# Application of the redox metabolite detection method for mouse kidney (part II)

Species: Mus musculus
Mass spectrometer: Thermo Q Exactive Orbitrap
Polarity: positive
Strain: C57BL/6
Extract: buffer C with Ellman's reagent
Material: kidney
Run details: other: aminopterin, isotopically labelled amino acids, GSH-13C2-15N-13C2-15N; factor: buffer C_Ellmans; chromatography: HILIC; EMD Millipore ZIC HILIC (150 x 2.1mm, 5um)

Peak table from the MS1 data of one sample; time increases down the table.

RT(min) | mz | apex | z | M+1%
7.03 | 141.091 | 9.1e4 | - | -
7.03 | 356.218 | 9.0e4 | - | -
7.03 | 160.060 | 8.4e4 | - | -
7.03 | 278.269 | 8.1e4 | - | -
7.03 | 234.134 | 8.0e4 | - | -
7.03 | 145.986 | 7.9e4 | - | -
7.03 | 197.154 | 7.9e4 | - | -
7.03 | 492.405 | 7.7e4 | - | -
7.03 | 532.385 | 7.5e4 | - | -
7.03 | 248.070 | 7.3e4 | - | -
7.03 | 289.206 | 7.2e4 | - | -
7.03 | 184.108 | 7.0e4 | - | -
7.03 | 169.134 | 6.8e4 | - | -
7.03 | 466.203 | 6.1e4 | - | -
7.05 | 395.097 | 8.4e5 | 1 | 13
7.05 | 267.038 | 7.4e5 | 1 | 8
7.05 | 192.074 | 5.4e5 | - | -
7.05 | 228.196 | 3.6e5 | - | -
7.05 | 96.068 | 2.2e5 | - | -
7.05 | 199.069 | 1.9e5 | - | -
7.05 | 200.165 | 1.8e5 | - | -
7.05 | 109.076 | 1.4e5 | - | -
7.05 | 318.155 | 1.3e5 | - | -
7.05 | 309.129 | 1.1e5 | - | -
7.05 | 120.090 | 1.0e5 | - | -
7.05 | 162.050 | 9.6e4 | - | -
7.05 | 222.145 | 9.4e4 | - | -
7.05 | 182.022 | 9.2e4 | - | -
7.05 | 391.128 | 7.9e4 | - | -
7.05 | 84.081 | 6.9e4 | - | -
7.05 | 184.060 | 6.7e4 | - | -
7.05 | 357.283 | 6.6e4 | - | -
7.08 | 125.071 | 2.4e5 | - | -
7.08 | 77.091 | 1.5e5 | - | -
7.08 | 198.124 | 1.2e5 | - | -
7.08 | 256.048 | 1.2e5 | - | -
7.08 | 339.176 | 9.2e4 | - | -
7.08 | 196.097 | 9.1e4 | - | -
7.08 | 785.261 | 8.9e4 | - | -
7.08 | 115.075 | 8.4e4 | - | -
